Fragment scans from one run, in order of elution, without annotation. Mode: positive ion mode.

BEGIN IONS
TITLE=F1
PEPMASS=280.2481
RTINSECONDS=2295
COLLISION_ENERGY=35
149.0974 36
167.1187 11
201.1416 9
202.1699 3
204.8606 100
205.7884 6
220.9269 4
233.1309 20
234.1305 13
235.1413 20
237.9846 5
239.0332 3
240.0495 4
249.1930 8
261.0903 4
262.0967 4
262.9443 4
264.9080 6
END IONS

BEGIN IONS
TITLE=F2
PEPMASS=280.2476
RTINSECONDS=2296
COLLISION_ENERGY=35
149.0721 35
167.0699 6
201.1615 10
204.8615 100
205.9242 8
233.1535 21
234.0788 10
235.1540 20
236.0781 5
237.0222 4
237.9223 6
238.9624 3
249.0544 8
249.8549 4
261.2331 5
262.1555 6
263.1641 6
265.1895 3
END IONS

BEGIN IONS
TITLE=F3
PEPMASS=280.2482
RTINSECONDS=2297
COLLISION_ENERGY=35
149.0814 35
167.0661 6
201.1431 6
204.8811 100
205.9556 6
220.9431 5
233.1194 19
234.2073 13
235.0764 15
235.9891 4
238.1282 4
239.2114 4
240.2834 4
249.1864 7
261.1083 4
262.0874 3
263.1549 8
264.8746 3
END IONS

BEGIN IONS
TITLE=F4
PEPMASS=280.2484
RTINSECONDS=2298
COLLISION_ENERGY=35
149.0347 34
166.9787 7
201.1253 9
204.8771 100
206.0295 6
221.0392 5
233.1033 19
234.1405 9
234.9764 20
236.0901 4
237.9491 3
239.0362 5
245.1924 4
249.1227 11
262.2478 5
263.2014 9
265.0488 2
266.2148 2
END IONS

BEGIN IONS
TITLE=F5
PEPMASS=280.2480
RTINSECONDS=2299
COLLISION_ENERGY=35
149.0360 26
150.1230 2
166.9891 8
201.1136 9
204.8776 100
206.0359 6
233.0736 16
234.0724 11
235.1045 18
249.0599 8
261.0371 4
263.0358 9
265.1890 4
END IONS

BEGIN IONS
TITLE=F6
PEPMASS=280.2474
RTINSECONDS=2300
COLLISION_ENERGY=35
149.1192 42
167.0573 8
192.9942 3
201.1456 14
204.9694 100
206.0786 6
223.0715 3
233.1528 13
234.0281 12
234.9809 23
238.0054 3
238.9945 5
240.1425 4
249.2047 8
262.1005 3
263.1057 7
264.0353 3
265.0924 7
END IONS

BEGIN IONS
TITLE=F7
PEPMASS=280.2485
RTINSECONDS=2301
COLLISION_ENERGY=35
149.0764 35
166.9804 10
192.8578 3
201.1278 9
204.8594 100
205.9120 8
221.2287 4
233.0115 15
234.0136 11
235.0205 22
237.2855 3
238.0838 4
238.8788 7
240.0673 3
249.1081 12
261.1086 9
263.1476 5
265.1299 4
END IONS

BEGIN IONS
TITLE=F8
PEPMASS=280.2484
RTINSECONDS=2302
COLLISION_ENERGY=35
149.1083 45
167.0941 9
201.1086 10
204.8467 100
205.8780 6
221.0755 3
233.1551 17
234.0888 11
235.0327 20
236.1196 4
238.8440 4
239.7934 5
249.1759 8
261.2277 6
263.1608 4
265.1704 7
END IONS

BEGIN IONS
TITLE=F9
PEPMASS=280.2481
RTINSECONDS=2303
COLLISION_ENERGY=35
149.0887 35
167.0196 8
201.1144 7
204.8444 100
205.9968 5
221.0727 4
233.0777 19
234.0788 16
235.1066 14
238.0629 5
239.0572 3
239.9807 3
249.0225 13
250.1105 2
262.0644 3
263.1766 8
264.9275 5
265.9653 3
END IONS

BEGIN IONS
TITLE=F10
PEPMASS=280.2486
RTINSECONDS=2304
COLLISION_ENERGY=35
149.1824 36
167.0500 9
201.0371 8
204.9008 100
206.0516 8
220.9925 6
233.0683 20
234.0625 11
235.0597 30
237.9579 6
239.0702 3
239.9839 6
249.1803 8
250.9167 5
261.1659 7
262.2463 5
263.0968 5
265.2454 4
END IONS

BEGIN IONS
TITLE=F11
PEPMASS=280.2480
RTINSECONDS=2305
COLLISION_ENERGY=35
149.1167 30
167.0429 8
201.0724 10
203.1002 3
204.8751 100
205.9133 5
221.0150 6
233.1114 20
234.1342 11
235.1535 16
236.2275 2
238.1760 3
239.0463 3
249.1553 9
261.0277 5
262.0435 4
263.0191 8
265.0764 3
END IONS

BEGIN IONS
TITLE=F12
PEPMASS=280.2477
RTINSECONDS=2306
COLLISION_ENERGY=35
149.1100 29
167.0555 5
201.1246 7
204.9065 100
205.9669 6
233.0391 17
234.1127 17
235.1425 20
238.0131 3
239.0241 4
240.0420 5
249.1367 7
261.1515 3
262.1061 3
263.0302 4
265.1367 5
END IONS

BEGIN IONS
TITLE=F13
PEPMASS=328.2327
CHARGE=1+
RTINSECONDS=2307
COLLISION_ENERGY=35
283.1812 100
284.2046 14
END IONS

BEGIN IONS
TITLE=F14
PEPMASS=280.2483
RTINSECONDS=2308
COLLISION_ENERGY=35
149.0989 27
167.1133 7
201.0910 6
204.8755 100
205.9670 7
221.1107 3
233.0373 13
234.2001 12
235.0558 17
237.1268 3
238.1268 2
239.1242 3
239.9863 3
249.1288 10
260.8894 4
262.1159 3
262.9659 6
265.0799 5
END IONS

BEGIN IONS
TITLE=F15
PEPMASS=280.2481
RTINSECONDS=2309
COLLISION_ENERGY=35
149.0745 37
167.1314 6
201.0460 6
202.2540 3
204.8282 100
205.9916 5
220.9781 4
233.0602 21
234.1416 11
235.0866 17
236.1496 5
239.0623 3
240.0512 3
248.9949 9
261.0957 3
262.7706 7
264.9692 5
END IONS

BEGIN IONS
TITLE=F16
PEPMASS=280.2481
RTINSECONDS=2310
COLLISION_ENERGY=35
149.1352 29
150.1176 4
167.0960 7
201.0501 7
204.8738 100
205.9984 6
233.0170 15
234.0829 10
235.0879 20
236.0198 3
238.0379 8
238.9286 5
239.9779 3
249.0218 8
261.1220 3
262.2179 3
263.0342 10
264.9385 3
END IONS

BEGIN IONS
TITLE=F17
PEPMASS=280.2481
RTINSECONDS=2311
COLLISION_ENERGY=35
149.0510 35
167.0023 8
193.1325 2
201.1427 9
204.8745 100
205.9753 7
219.1366 3
220.9535 3
233.0224 22
234.1348 17
235.0905 22
237.9365 6
239.9954 5
249.1768 9
261.2716 5
262.2427 5
263.1199 4
265.0231 4
END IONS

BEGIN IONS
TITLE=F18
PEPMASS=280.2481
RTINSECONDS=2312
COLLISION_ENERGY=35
149.1442 30
167.1617 7
193.1064 3
201.1061 6
204.8573 100
206.0203 5
220.9403 2
233.0378 20
234.0567 11
235.1607 17
238.0743 3
239.0444 3
240.1237 3
249.2146 6
250.1625 2
261.2439 5
262.8126 7
265.0607 4
END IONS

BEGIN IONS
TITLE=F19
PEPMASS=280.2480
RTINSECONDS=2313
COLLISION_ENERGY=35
149.0073 34
167.1118 9
193.1058 5
201.0144 10
204.9593 100
206.0013 3
221.0030 4
223.0976 4
233.0713 19
234.1250 16
235.0574 17
238.0451 5
239.1382 3
239.9710 8
248.9750 8
261.1701 3
263.0572 6
265.1249 5
END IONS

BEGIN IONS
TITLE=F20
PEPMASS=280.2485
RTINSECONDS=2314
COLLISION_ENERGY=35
149.0947 36
166.8859 8
201.2568 8
201.9723 2
204.9350 100
206.0140 7
233.0910 11
234.1116 15
235.1189 16
237.9735 2
238.9548 2
240.1460 5
245.0544 3
249.0335 9
261.1341 6
261.9118 3
262.9343 5
265.1424 4
END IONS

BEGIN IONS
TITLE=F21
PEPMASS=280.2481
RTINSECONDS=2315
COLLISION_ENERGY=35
149.0695 29
166.9512 11
193.0263 3
201.1306 9
204.8927 100
205.8501 7
221.0676 4
233.0866 18
234.0836 18
235.1366 21
236.2103 3
237.9725 4
238.9413 5
239.9518 3
249.1550 9
261.0253 4
263.0086 7
265.0882 6
END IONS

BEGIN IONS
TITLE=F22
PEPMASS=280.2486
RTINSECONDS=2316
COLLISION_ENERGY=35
149.0125 45
167.0966 9
201.1358 11
204.8589 100
206.0148 8
217.1054 2
221.1804 3
233.1006 20
234.0028 14
235.0287 27
237.2773 2
238.0206 4
240.0630 7
249.1310 10
260.8843 5
262.1409 7
263.0003 7
265.1351 7
END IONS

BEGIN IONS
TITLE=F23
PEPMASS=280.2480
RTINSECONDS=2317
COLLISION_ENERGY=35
149.0578 41
167.0522 10
201.1451 8
204.2221 12
204.8643 100
205.8582 6
220.9758 5
222.9902 5
233.0748 21
234.1186 17
235.0005 30
238.1022 4
245.1607 4
249.1484 9
261.2145 5
262.2670 9
263.1044 15
265.1165 5
END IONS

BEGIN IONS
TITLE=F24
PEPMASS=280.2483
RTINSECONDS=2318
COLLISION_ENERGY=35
149.0692 38
150.1044 3
167.0255 6
201.0562 10
202.1591 4
204.8537 100
206.0169 4
221.1339 4
233.1120 17
234.0888 11
235.0711 22
239.1270 3
240.0969 6
249.0315 9
261.1537 4
262.1040 4
263.0690 5
265.2164 3
END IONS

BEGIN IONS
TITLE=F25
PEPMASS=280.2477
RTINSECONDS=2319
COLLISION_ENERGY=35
148.9590 25
150.1729 2
167.0263 11
201.2169 6
204.9159 100
206.0298 3
223.0983 3
233.0393 12
234.0373 10
235.0785 27
239.1339 2
240.0138 3
248.9723 14
251.1212 3
263.2582 5
264.9238 8
END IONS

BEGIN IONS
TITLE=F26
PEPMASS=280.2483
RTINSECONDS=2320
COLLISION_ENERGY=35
149.0934 35
167.0732 5
180.2330 3
201.0723 11
204.8550 100
205.7987 6
233.0547 13
234.0410 15
235.1746 20
236.2488 3
238.1413 3
239.0793 5
240.0188 5
249.1814 11
261.1232 6
262.2232 3
263.0730 6
265.2132 4
END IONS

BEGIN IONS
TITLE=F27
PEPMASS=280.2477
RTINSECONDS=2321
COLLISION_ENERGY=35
149.0837 34
166.9527 12
201.1131 5
204.8250 100
205.9632 6
221.1506 3
223.1866 3
233.1010 18
234.0517 12
235.0229 16
238.9178 4
240.1423 7
245.1349 4
249.1023 10
261.2159 6
263.2498 11
265.1075 3
END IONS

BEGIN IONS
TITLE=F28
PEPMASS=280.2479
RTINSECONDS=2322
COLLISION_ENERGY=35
149.1278 28
167.1525 6
201.0720 6
204.8703 100
205.9402 8
221.0324 4
232.9774 12
234.0588 10
235.0914 20
238.1911 3
239.1237 4
240.1420 3
249.2574 10
250.7356 4
252.9366 3
261.3294 4
263.1041 6
265.1526 3
END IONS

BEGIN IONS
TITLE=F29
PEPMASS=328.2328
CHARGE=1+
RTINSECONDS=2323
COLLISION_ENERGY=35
283.1076 100
284.1223 14
END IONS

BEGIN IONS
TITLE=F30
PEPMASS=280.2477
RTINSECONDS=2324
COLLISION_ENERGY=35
149.0995 33
167.0673 8
201.0750 7
204.8519 100
205.8991 4
220.9482 4
232.9775 11
233.9642 10
235.0621 22
236.1371 3
236.7911 3
237.9784 3
239.9009 4
249.1409 7
261.1989 4
262.1364 4
263.1020 7
265.1828 6
END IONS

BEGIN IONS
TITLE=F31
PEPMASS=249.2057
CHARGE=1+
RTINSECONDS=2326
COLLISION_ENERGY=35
101.0027 7
114.9893 34
117.0748 11
173.0075 100
174.0365 10
175.0114 5
230.9907 5
END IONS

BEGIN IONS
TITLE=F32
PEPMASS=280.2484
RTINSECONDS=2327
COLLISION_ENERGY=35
149.0714 31
167.0323 9
201.1268 7
204.8599 100
205.9372 8
211.1456 4
223.0612 4
233.0812 13
234.0401 13
235.0296 23
236.0460 4
239.0291 4
240.0357 9
249.0358 7
261.1453 4
262.2697 3
263.2014 9
265.1787 3
END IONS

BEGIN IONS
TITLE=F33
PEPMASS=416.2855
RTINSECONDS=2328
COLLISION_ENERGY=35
176.9965 3
220.9728 2
327.1841 2
371.1974 100
372.2030 14
END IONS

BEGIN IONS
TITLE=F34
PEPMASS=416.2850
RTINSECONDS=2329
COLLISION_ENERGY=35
177.1391 3
371.2084 100
372.1533 15
END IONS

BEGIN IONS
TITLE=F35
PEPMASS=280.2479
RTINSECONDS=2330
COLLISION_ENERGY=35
101.0228 3
149.1039 30
166.9972 8
201.1736 6
204.8511 100
205.8662 5
220.9696 6
222.9873 3
233.0952 11
234.1616 11
235.1431 18
237.1294 3
239.0377 4
249.1666 9
261.1551 4
262.2144 4
263.0286 7
265.1856 7
END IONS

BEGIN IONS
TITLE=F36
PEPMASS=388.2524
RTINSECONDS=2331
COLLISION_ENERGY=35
371.1692 100
372.2900 14
END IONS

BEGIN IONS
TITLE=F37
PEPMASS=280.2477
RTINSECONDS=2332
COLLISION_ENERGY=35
101.0353 4
149.0998 33
167.0460 10
201.1225 8
204.8346 100
223.0904 3
232.9902 21
233.9636 16
235.0856 23
236.1490 3
238.1566 3
240.0523 5
245.0407 4
249.0547 12
261.2946 6
262.0950 3
263.2262 7
265.1716 5
END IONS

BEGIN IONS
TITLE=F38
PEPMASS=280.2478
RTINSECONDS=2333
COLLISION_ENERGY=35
149.1423 28
166.9827 7
201.0722 8
204.9059 100
206.0497 8
207.0804 3
218.9030 3
221.0885 2
233.0220 14
234.1222 16
235.0728 19
238.1512 3
239.9092 4
245.1453 6
249.1712 8
261.1500 3
265.2190 6
END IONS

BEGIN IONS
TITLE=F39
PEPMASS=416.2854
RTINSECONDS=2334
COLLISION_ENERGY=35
177.0672 2
371.2191 100
372.2552 13
END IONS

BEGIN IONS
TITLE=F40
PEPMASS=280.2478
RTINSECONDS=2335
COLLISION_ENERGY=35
149.0797 38
150.1213 3
167.0316 4
201.1246 6
204.2152 10
204.8826 100
205.9563 7
232.9724 12
234.0795 11
235.0864 32
239.9779 3
243.1499 3
245.1314 4
249.0742 17
261.1697 4
261.9822 4
263.0532 7
265.0601 3
END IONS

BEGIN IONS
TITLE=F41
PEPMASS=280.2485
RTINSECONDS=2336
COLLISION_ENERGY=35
149.1196 33
167.0201 6
201.0774 11
202.1303 3
204.8717 100
233.1189 15
234.2466 12
235.0920 13
236.0607 4
238.0514 4
240.1431 3
245.0894 3
249.0315 9
261.1420 3
262.2683 2
263.0057 7
264.9593 6
266.1689 4
END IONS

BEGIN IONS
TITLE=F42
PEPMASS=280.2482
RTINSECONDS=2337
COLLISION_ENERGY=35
149.0510 30
150.1361 2
167.1488 8
204.8727 100
205.8838 4
206.9238 2
233.1004 13
234.0195 11
235.0302 15
238.1080 6
238.9621 4
239.9884 2
245.2205 3
249.2064 8
251.1316 2
261.0343 5
263.1541 6
264.9781 6
END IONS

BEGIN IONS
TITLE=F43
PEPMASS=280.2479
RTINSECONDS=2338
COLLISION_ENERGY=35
149.1412 37
167.1181 7
201.0719 8
202.0919 3
204.8613 100
205.8693 4
220.8932 4
223.1650 3
233.0000 16
234.2101 12
235.0508 16
237.9026 4
240.0429 3
249.1804 12
261.1375 5
262.1230 6
263.1393 7
265.1686 5
END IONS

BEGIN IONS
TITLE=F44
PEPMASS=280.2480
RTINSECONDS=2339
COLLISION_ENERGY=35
149.1088 50
167.1987 8
201.1652 9
204.8595 100
205.9408 7
220.8392 3
223.0785 3
233.0947 14
234.2058 21
235.1921 18
236.2018 5
237.2734 3
238.1458 8
239.0725 5
240.0390 4
249.0410 13
263.0605 5
265.1040 6
END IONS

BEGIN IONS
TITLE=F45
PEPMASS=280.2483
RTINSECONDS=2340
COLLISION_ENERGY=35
149.0087 44
167.0414 5
201.1267 9
204.8257 100
205.8914 5
210.9696 4
217.0815 3
221.0885 4
233.0145 18
234.0698 13
235.1526 25
236.0223 2
237.2412 2
238.9924 6
249.0599 11
250.9924 3
262.1003 7
263.1008 8
END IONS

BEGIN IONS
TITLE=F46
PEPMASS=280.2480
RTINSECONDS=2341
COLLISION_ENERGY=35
149.0074 24
150.0847 5
167.0264 9
201.0682 5
204.8197 100
205.8808 6
217.1410 3
220.9108 3
223.0716 3
233.0706 22
234.0342 14
235.1588 19
239.0270 5
249.0468 11
261.1415 5
262.1867 4
262.9828 7
265.1207 5
END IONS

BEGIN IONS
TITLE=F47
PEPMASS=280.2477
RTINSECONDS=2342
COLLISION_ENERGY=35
149.0874 32
167.2007 7
201.1836 8
203.2356 2
204.8329 100
205.7981 5
222.9860 5
233.1986 15
234.1891 16
235.1061 20
238.0559 2
239.9893 3
249.1315 13
261.1375 4
263.2026 8
265.1133 6
END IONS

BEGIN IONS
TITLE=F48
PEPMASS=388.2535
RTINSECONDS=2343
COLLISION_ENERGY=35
325.1882 3
371.2131 100
372.2953 15
END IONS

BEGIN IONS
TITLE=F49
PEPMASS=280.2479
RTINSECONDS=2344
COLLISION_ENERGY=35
148.9779 40
167.1041 14
201.1561 14
204.8443 100
205.7902 7
207.0965 2
233.0821 19
234.0208 11
235.0465 19
238.2965 3
239.0638 5
240.0852 5
249.1142 9
253.1933 2
261.1834 5
261.9787 3
263.0071 10
265.1415 2
END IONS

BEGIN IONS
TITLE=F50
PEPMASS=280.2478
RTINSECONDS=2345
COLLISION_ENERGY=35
149.1011 36
167.0432 9
201.0929 11
204.8416 100
205.9030 8
217.1239 4
220.9587 5
232.9884 19
233.9903 14
235.1203 21
235.9518 3
238.1155 3
239.0556 4
240.0043 4
249.0594 9
261.1318 5
262.1650 4
263.1010 7
END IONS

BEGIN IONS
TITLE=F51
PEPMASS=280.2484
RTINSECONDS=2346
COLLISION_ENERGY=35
133.1617 3
149.1435 41
150.1259 3
167.1062 7
201.1125 9
204.8663 100
223.1661 3
233.0950 19
234.1171 11
234.9937 24
237.0444 3
239.0079 5
240.1656 3
249.1525 6
261.0699 6
262.0859 5
263.0729 8
265.0974 9
END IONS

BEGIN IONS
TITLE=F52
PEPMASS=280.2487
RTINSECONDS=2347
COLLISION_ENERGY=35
149.0628 38
166.9882 5
201.1228 8
204.8243 100
206.1045 4
221.1581 3
233.1942 22
234.0350 11
234.9949 19
237.8935 4
240.1074 3
248.9898 13
261.1113 7
262.0797 2
263.0329 6
264.9564 7
266.1208 2
END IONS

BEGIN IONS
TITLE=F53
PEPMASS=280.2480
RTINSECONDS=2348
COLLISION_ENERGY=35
149.0996 47
167.0551 11
201.0431 10
202.1636 5
204.8262 100
205.8956 3
220.9861 6
233.0554 19
234.1104 12
235.1386 22
238.0806 4
239.8977 3
249.2206 10
252.7950 5
261.1416 5
262.2480 5
263.1619 9
265.1539 7
END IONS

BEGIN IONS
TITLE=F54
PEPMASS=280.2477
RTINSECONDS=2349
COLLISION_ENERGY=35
149.0790 34
150.1453 3
167.0672 5
193.0936 2
201.1605 10
202.9321 3
204.8686 100
205.8914 8
221.0745 3
233.0662 17
234.1723 13
235.1141 22
240.0361 3
249.0230 9
261.1258 4
262.0800 3
263.1675 7
265.1617 5
END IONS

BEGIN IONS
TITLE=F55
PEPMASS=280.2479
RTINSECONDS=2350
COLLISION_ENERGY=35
149.1004 42
167.0025 11
193.0892 2
201.1051 11
203.1783 3
204.8997 100
206.0303 5
220.9830 6
233.2119 9
234.0960 19
235.0061 23
237.9826 4
239.0267 6
248.9702 7
261.0801 8
263.1061 7
265.0044 4
END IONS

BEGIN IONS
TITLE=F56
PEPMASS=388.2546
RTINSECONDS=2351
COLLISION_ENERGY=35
371.1895 100
372.3004 16
END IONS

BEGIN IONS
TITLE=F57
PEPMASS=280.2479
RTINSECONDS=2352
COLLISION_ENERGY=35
149.1504 32
167.0808 5
201.0549 7
204.9228 100
206.0973 7
220.9873 4
233.0821 17
234.1383 10
235.1289 25
236.2246 3
238.0889 4
249.1965 10
261.1729 6
263.2054 3
265.1176 4
END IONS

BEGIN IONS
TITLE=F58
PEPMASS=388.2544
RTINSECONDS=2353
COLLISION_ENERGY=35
371.1658 100
372.1764 11
END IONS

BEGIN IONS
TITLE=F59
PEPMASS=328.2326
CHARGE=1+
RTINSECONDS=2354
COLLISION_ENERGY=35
283.1758 100
284.1803 13
END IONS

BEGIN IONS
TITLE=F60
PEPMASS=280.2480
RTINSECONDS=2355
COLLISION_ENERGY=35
149.0576 31
150.0651 3
167.0859 7
201.2070 7
204.9030 100
205.9497 7
221.0263 3
233.0252 16
234.1361 13
235.1491 16
237.0868 3
238.2004 4
249.1830 9
253.0149 2
261.0760 6
262.0902 3
263.0791 9
265.1017 4
END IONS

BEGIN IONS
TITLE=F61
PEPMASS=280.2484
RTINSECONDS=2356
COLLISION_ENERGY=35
149.1323 29
166.9850 8
201.0984 8
204.9726 100
205.9807 6
207.0764 2
220.9768 7
233.0230 14
234.0898 14
235.1305 17
238.0331 3
238.9484 2
240.1174 2
249.2000 7
251.0434 4
261.2786 4
263.1021 5
265.1048 4
END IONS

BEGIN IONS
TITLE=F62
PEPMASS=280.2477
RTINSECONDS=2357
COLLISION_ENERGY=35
149.1275 32
167.1113 9
201.0924 9
204.8595 100
206.0859 4
219.0687 3
221.0078 3
233.1108 21
234.0584 11
235.0234 15
237.9655 2
239.1151 3
240.1760 4
249.2367 6
261.1912 5
262.1816 3
263.0540 5
265.1281 4
END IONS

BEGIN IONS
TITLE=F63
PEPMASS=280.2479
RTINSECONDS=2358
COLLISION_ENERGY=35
149.1449 33
167.0607 16
201.1526 9
204.8669 100
220.9751 3
233.1360 18
234.1904 15
235.1766 22
237.1948 3
238.0879 2
238.9499 3
249.0881 9
252.8080 4
258.0792 2
261.1813 7
262.1141 3
263.0331 6
265.1588 4
END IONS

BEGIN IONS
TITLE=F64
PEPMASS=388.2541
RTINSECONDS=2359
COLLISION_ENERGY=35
371.2144 100
372.1594 15
END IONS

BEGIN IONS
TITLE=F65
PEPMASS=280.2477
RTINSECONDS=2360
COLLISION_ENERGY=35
149.1143 43
167.0342 9
201.1400 11
204.9167 100
205.8266 6
217.1076 3
223.1150 3
233.0531 21
234.0623 16
235.0320 22
236.2034 3
238.0473 4
240.1550 4
249.2090 9
260.9928 7
262.2108 4
263.1856 8
265.0624 7
END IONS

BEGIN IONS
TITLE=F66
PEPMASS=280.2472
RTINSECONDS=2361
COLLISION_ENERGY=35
149.1358 39
150.1595 4
167.0815 14
193.1467 3
201.2131 10
205.0675 100
206.1079 3
221.0357 3
233.0714 18
233.9787 13
235.0021 18
238.0629 5
238.9926 3
249.0999 8
261.1329 3
262.1671 3
263.1157 6
265.2036 6
END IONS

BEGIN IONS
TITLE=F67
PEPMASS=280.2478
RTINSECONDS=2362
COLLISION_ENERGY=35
149.0304 27
167.0825 6
201.1322 10
204.8864 100
206.0291 7
211.0209 2
233.0625 17
234.0631 11
235.0600 18
236.1353 3
239.0952 2
240.0744 3
249.0507 9
261.0957 4
263.2153 3
265.0897 5
END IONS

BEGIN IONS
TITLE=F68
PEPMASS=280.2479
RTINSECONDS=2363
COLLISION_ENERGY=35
149.0298 34
167.1245 7
193.1687 2
201.1427 12
204.8457 100
205.9579 9
221.1341 3
233.1660 17
234.1226 14
235.1668 26
235.9623 3
237.2567 2
238.1287 2
239.0700 3
249.1244 15
261.1655 7
263.0755 8
265.0667 5
END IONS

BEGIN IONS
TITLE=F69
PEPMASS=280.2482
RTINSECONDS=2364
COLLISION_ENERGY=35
149.1735 31
167.0853 9
201.1017 12
204.9440 100
206.0197 9
219.1362 3
221.0146 6
233.0865 21
234.0741 21
235.0870 25
236.0768 4
237.9684 4
239.0839 6
240.0351 4
249.0716 5
261.2131 9
263.0482 6
265.1607 5
END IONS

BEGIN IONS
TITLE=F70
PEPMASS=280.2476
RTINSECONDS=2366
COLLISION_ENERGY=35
149.0994 36
167.0924 7
201.0432 10
204.8277 100
205.9977 5
220.9970 3
223.0175 4
233.0424 18
234.1482 16
235.1497 20
237.0522 2
237.8643 5
239.0056 3
239.9199 4
249.0413 8
261.1014 5
263.1086 7
265.1499 4
END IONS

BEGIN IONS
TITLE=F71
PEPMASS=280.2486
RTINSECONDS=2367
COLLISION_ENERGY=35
149.0755 37
166.8571 5
201.2324 9
202.1632 3
204.8850 100
205.8746 9
222.9760 5
233.0572 18
234.0139 12
235.0976 17
238.0512 2
239.0800 3
240.0164 2
249.0294 8
261.1885 3
263.0697 5
265.0949 8
266.0697 3
END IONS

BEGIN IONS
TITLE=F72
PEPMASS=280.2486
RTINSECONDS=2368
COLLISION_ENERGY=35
149.0582 36
167.1138 11
201.1279 15
204.8697 100
205.9499 4
217.1584 2
221.0603 3
233.0901 18
234.1110 14
235.1324 21
235.9621 3
238.0953 3
239.8804 3
249.0579 12
261.2208 6
262.0186 4
263.0842 8
265.0594 5
END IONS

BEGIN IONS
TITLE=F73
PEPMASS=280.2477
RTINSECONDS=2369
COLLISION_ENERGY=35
101.0770 3
149.1230 25
167.0789 6
201.0572 12
204.8417 100
205.9452 6
219.1172 2
221.0846 6
233.0611 18
234.0370 16
235.0189 18
237.1785 2
240.1248 4
248.8970 12
251.1827 2
261.1263 5
263.1448 6
265.1044 6
END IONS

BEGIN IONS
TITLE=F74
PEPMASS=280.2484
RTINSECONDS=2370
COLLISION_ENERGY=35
149.1292 48
167.0237 15
201.0746 18
204.9537 100
205.9713 10
219.1747 4
221.0708 4
223.1431 3
233.0007 27
234.0264 24
235.0066 36
236.0343 5
238.9889 4
244.8519 4
249.1422 15
253.0267 3
263.0304 8
265.1477 5
END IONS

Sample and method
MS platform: LTQ-FT (Thermo Fisher Scientific)
Sample: a blank or control run
Title: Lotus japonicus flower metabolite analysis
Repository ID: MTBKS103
